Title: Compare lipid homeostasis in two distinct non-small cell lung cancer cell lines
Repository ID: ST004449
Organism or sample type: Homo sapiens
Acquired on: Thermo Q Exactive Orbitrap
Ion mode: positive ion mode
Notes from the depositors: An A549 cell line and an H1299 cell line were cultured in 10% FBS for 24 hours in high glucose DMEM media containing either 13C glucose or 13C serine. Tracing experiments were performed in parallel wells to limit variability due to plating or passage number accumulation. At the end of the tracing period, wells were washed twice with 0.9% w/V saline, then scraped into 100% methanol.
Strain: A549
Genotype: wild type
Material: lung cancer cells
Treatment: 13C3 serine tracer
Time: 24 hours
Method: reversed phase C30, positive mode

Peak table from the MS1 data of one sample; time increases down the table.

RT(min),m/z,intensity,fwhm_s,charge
33.02,539.3119,2.1e5,23,-
33.02,609.5929,1.7e5,44,-
33.02,470.3322,1.5e5,6,-
33.03,403.3682,1.4e5,13,-
33.05,498.3998,2.6e5,39,-
33.05,338.1746,1.5e5,8,-
33.05,349.2370,1.4e5,49,-
33.06,801.7258,3.2e5,20,-
33.06,757.6967,2.4e5,26,-
33.06,367.2688,2.3e5,27,-
33.06,427.2088,2.2e5,86,-
33.06,271.2267,1.5e5,10,-
33.06,457.2715,1.5e5,18,-
33.07,719.6744,1.5e5,8,-
33.09,531.4079,2.8e5,28,-
33.09,651.6403,2.5e5,37,-
33.09,831.7737,1.4e5,11,-
33.10,813.7163,3.1e5,12,-
33.10,815.7796,2.3e5,30,-
33.12,396.4199,2.0e5,25,-
33.12,490.3844,1.9e5,65,-
33.13,897.6552,3.0e5,46,-
33.13,417.3766,2.8e5,80,-
33.13,588.5546,2.0e5,10,-
33.13,269.2108,1.8e5,15,-
33.15,732.5465,2.4e5,16,-
33.15,751.6325,1.8e5,39,-
33.15,283.2824,1.4e5,5,-
33.16,1007.8639,2.7e5,21,-
33.16,786.7081,2.5e5,59,-
33.16,996.9129,2.2e5,20,-
33.16,712.6423,1.8e5,28,-
33.16,309.1035,1.4e5,4,-
33.17,1000.8733,2.4e5,43,-
33.17,384.2742,1.5e5,10,-
33.20,962.7353,2.6e5,24,-
33.20,847.6550,2.2e5,46,-
33.20,542.3901,2.1e5,15,-
33.20,673.5292,2.0e5,75,-
33.20,999.9245,1.9e5,10,-
33.20,734.6960,1.5e5,16,-
33.22,593.5693,2.0e5,31,-
33.22,815.7359,1.7e5,7,-
33.22,922.7050,1.6e5,11,-
33.23,433.3304,1.9e5,12,-
33.23,260.1572,1.9e5,44,-
33.25,664.5103,1.6e5,6,-
33.25,739.7479,1.4e5,10,-
33.26,710.5171,2.6e5,112,-
33.26,384.2071,2.3e5,86,-
33.26,399.3468,2.0e5,15,-
33.26,555.2513,2.0e5,17,-
33.26,479.3921,1.9e5,35,-
33.26,586.4154,1.7e5,17,-
33.26,326.2621,1.6e5,94,-
33.26,674.6202,1.5e5,9,-
33.26,820.7120,1.5e5,30,-
33.27,392.2873,4.2e5,29,-
33.27,811.7035,4.1e5,9,-
33.27,646.6321,3.4e5,11,-
33.27,789.6121,3.4e5,46,-
33.27,558.4209,3.2e5,10,-
33.27,279.1589,3.1e5,26,-
33.27,859.6839,3.0e5,5,-
33.27,1020.7771,2.9e5,4,-
33.27,1041.9273,2.9e5,15,-
33.27,771.7130,2.8e5,11,-
33.27,253.2385,2.7e5,21,-
33.27,905.6985,2.5e5,26,-
33.27,635.4887,2.5e5,33,-
33.27,1057.9674,2.4e5,29,-
33.27,966.9157,2.4e5,56,-
33.27,798.6905,2.3e5,29,-
33.27,241.2272,2.1e5,11,-
33.27,365.3025,2.0e5,11,-
33.27,990.8649,1.9e5,9,-
33.27,519.9075,1.8e5,31,-
33.27,1246.1611,1.7e5,15,-
33.27,696.6468,1.6e5,8,-
33.27,297.2897,1.5e5,28,-
33.27,643.5780,1.5e5,28,-
33.27,434.3111,1.5e5,11,-
33.27,798.7270,1.5e5,8,-
33.27,677.6921,1.5e5,15,-
33.27,414.2697,1.5e5,21,-
33.27,505.3275,1.4e5,8,-
33.29,773.6901,2.4e5,11,-
33.29,565.5372,2.2e5,36,-
33.29,433.3429,1.9e5,27,-
33.29,315.2526,1.5e5,39,-
33.29,223.0635,1.4e5,37,-
33.30,622.6325,2.1e5,25,-
33.30,694.7179,1.6e5,15,-
33.30,279.2315,1.5e5,15,-
33.32,1056.9648,4.2e5,25,-
33.32,1269.1414,2.8e5,18,-
33.32,221.2011,2.2e5,28,-
33.33,492.4045,2.8e5,64,-
33.33,251.1851,1.5e5,62,-
33.35,327.0778,1.6e5,18,-
33.35,881.6595,1.4e5,5,-
33.37,724.7299,2.6e5,30,-
33.37,466.3797,1.9e5,30,-
33.37,514.3071,1.7e5,15,-
33.39,1026.9557,2.2e5,27,-
33.39,741.7028,2.1e5,16,-
33.39,561.9170,2.0e5,13,-
33.39,1020.7775,1.8e5,8,-
33.39,498.3636,1.5e5,24,-
33.40,518.2596,2.1e5,66,-
33.40,812.7071,1.7e5,12,-
33.42,695.6442,2.6e5,18,-
33.42,674.5050,2.4e5,30,-
33.42,802.7026,2.1e5,29,-
33.42,442.3008,1.9e5,66,-
33.42,492.3320,1.9e5,28,-
33.42,773.7302,1.9e5,27,-
33.42,421.2985,1.7e5,27,-
33.42,1008.9622,1.6e5,16,-
33.42,784.7282,1.6e5,4,-
33.42,651.6660,1.5e5,9,-
33.42,693.6276,1.5e5,9,-
33.42,999.9243,1.4e5,14,-
33.43,718.6451,1.5e5,72,-
33.45,754.7391,4.7e5,97,-
33.45,551.2408,3.9e5,3,-
33.45,1041.9283,2.2e5,6,-
33.45,434.3109,1.7e5,4,-
33.45,732.5458,1.6e5,14,-
33.45,1246.1643,1.6e5,8,-
33.45,431.1118,1.5e5,6,-
33.45,672.4904,1.5e5,10,-
33.45,283.2823,1.4e5,49,-
33.46,786.7440,2.6e5,72,-
33.46,817.7216,2.4e5,9,-
33.46,757.6975,2.2e5,19,-
33.46,498.2849,1.7e5,3,-
33.46,444.2801,1.6e5,49,-
33.47,217.0179,4.7e5,47,-
33.47,399.3467,1.8e5,29,-
33.47,384.2742,1.7e5,63,-
33.49,815.7782,2.3e5,27,-
33.49,371.1006,1.6e5,15,-
33.49,424.2117,1.4e5,9,-
33.50,715.6329,2.4e5,22,-
33.50,539.3122,2.4e5,35,-
33.50,697.5881,1.7e5,22,-
33.52,905.6974,1.6e5,19,-
33.53,338.1747,1.9e5,32,-
33.53,433.3306,1.7e5,21,-
33.55,1014.9152,2.6e5,15,-
33.55,232.0965,1.5e5,55,-
33.55,629.5608,1.4e5,7,-
33.56,776.6846,2.2e5,42,-
33.56,695.6939,1.9e5,22,-
33.57,635.4890,2.2e5,10,-
33.57,817.7209,1.5e5,13,-
33.57,479.3920,1.5e5,16,-
33.59,425.2144,4.1e5,34,-
33.60,694.4957,1.9e5,31,-
33.62,241.2272,1.9e5,9,-
33.62,734.6957,1.6e5,29,-
33.65,951.8848,1.7e5,12,-
33.66,789.7246,1.9e5,11,-
33.66,989.8625,1.7e5,15,-
33.66,674.5914,1.5e5,9,-
33.67,802.7362,1.5e5,10,-
33.67,1020.7769,1.4e5,9,-
33.69,367.2689,1.9e5,10,-
33.70,709.6125,3.3e5,42,-
33.70,743.7203,2.0e5,9,-
33.70,643.6044,1.9e5,5,-
33.70,651.6672,1.6e5,7,-
33.72,755.7425,2.8e5,38,-
33.72,722.5273,1.7e5,24,-
33.73,1021.8305,3.9e5,80,-
33.73,440.3577,1.8e5,16,-
33.73,851.6203,1.5e5,20,-
33.75,365.3024,1.6e5,23,-
33.76,483.2717,3.3e5,53,-
33.76,679.6682,1.7e5,29,-
33.79,1008.9626,2.4e5,18,-
33.80,253.2384,1.8e5,35,-
33.82,697.5878,1.8e5,18,-
33.82,609.5935,1.6e5,16,-
33.83,1014.9458,2.7e5,27,-
33.83,315.2525,1.4e5,19,-
33.85,694.7180,1.6e5,37,-
33.86,859.6842,2.2e5,37,-
33.86,635.4893,1.9e5,10,-
33.87,1007.8629,2.8e5,30,-
33.87,434.3112,1.9e5,16,-
33.89,466.3798,1.7e5,45,-
33.92,386.1959,1.6e5,34,-
33.92,393.2975,1.4e5,11,-
33.93,408.2854,2.1e5,47,-
33.95,721.5845,1.8e5,38,-
33.95,673.5287,1.7e5,28,-
33.95,711.6880,1.5e5,28,-
33.95,716.6360,1.5e5,20,-
33.96,756.5721,1.8e5,53,-
33.96,781.6929,1.7e5,32,-
33.96,773.7282,1.5e5,60,-
33.98,519.9072,1.7e5,9,-
33.99,409.1983,2.3e5,25,-
33.99,479.3919,1.4e5,9,-
34.00,695.6428,1.8e5,13,-
34.00,297.0823,1.7e5,8,-
34.03,534.2333,2.4e5,22,-
34.03,847.6545,1.7e5,28,-
34.05,720.6080,4.3e5,81,-
34.05,432.2739,4.1e5,61,-
34.05,382.3161,3.6e5,17,-
34.05,695.5487,2.7e5,35,-
34.05,799.7390,2.4e5,55,-
34.05,216.9226,1.8e5,15,-
34.05,905.6983,1.7e5,10,-
34.05,711.6400,1.6e5,9,-
34.05,389.3817,1.5e5,16,-
34.05,674.5910,1.5e5,11,-
34.05,577.9492,1.5e5,44,-
34.06,966.9160,1.7e5,33,-
34.09,1014.9136,1.9e5,22,-
34.10,1057.9677,2.1e5,26,-
34.13,998.9226,1.6e5,11,-
34.15,767.6053,1.6e5,16,-
34.15,989.8619,1.5e5,6,-
34.15,557.4450,1.4e5,6,-
34.16,679.5755,4.1e5,96,-
34.16,647.5690,1.8e5,40,-
34.16,697.5883,1.7e5,12,-
34.16,1023.8372,1.6e5,14,-
34.16,452.2429,1.5e5,25,-
34.16,365.3026,1.5e5,21,-
34.18,441.2973,3.6e5,44,-
34.18,575.3198,2.7e5,17,-
34.18,646.6330,2.6e5,11,-
34.18,812.7064,2.6e5,12,-
34.18,457.2712,2.4e5,39,-
34.18,739.7471,1.9e5,43,-
34.18,694.4960,1.4e5,12,-
34.19,792.7380,1.6e5,27,-
34.21,796.7119,1.6e5,24,-
34.22,815.7350,3.5e5,44,-
34.22,1015.9195,2.3e5,12,-
34.22,499.2455,2.3e5,62,-
34.22,459.1566,2.1e5,51,-
34.22,552.2436,1.4e5,33,-
34.22,813.7145,1.4e5,52,-
34.23,1008.9636,1.9e5,38,1
34.25,312.2530,1.7e5,53,-
34.25,680.4812,1.6e5,28,-
34.26,755.5690,3.0e5,63,-
34.28,606.9698,1.9e5,21,-
34.29,441.1883,2.8e5,24,-
34.31,444.2800,1.7e5,26,-
34.31,241.2272,1.7e5,12,-
34.34,230.0633,1.6e5,30,-
34.34,447.3466,1.4e5,39,-
34.35,463.3892,3.0e5,79,-
34.35,760.7202,1.8e5,10,-
34.35,519.9067,1.5e5,23,-
34.35,326.2619,1.4e5,30,-
34.36,443.1827,3.8e5,61,-
34.36,226.9513,3.6e5,50,-
34.36,635.4891,1.7e5,16,-
34.36,1044.9543,1.5e5,8,-
34.38,477.1672,3.1e5,26,-
34.38,764.6778,2.9e5,50,-
34.38,802.7023,1.5e5,20,-
34.39,811.7035,4.6e5,44,-
34.41,715.6336,1.9e5,19,-
34.41,751.6326,1.6e5,29,-
34.41,711.6398,1.5e5,8,-
34.41,705.5898,1.4e5,34,-
34.44,705.6616,1.6e5,50,-
34.45,750.6889,3.2e5,42,-
34.45,847.6547,1.5e5,28,-
34.47,490.8860,1.5e5,13,-
34.49,567.2144,3.4e5,60,-
34.49,710.5179,2.3e5,5,-
34.51,242.9253,2.5e5,42,-
34.52,962.7350,1.4e5,22,-
34.54,724.7295,1.4e5,24,-
34.58,673.5289,1.5e5,24,-
34.61,789.7208,3.3e5,28,-
34.61,734.6956,1.7e5,46,-
34.61,433.2775,1.5e5,22,-
34.61,725.5815,1.4e5,25,-
34.64,791.7349,2.9e5,26,-
34.64,548.4263,1.8e5,15,2
34.70,513.8427,2.0e5,8,-
34.71,792.7376,1.8e5,16,-
34.73,816.7388,1.6e5,8,-
34.75,737.5570,1.4e5,7,-
34.77,1014.9146,1.7e5,11,-
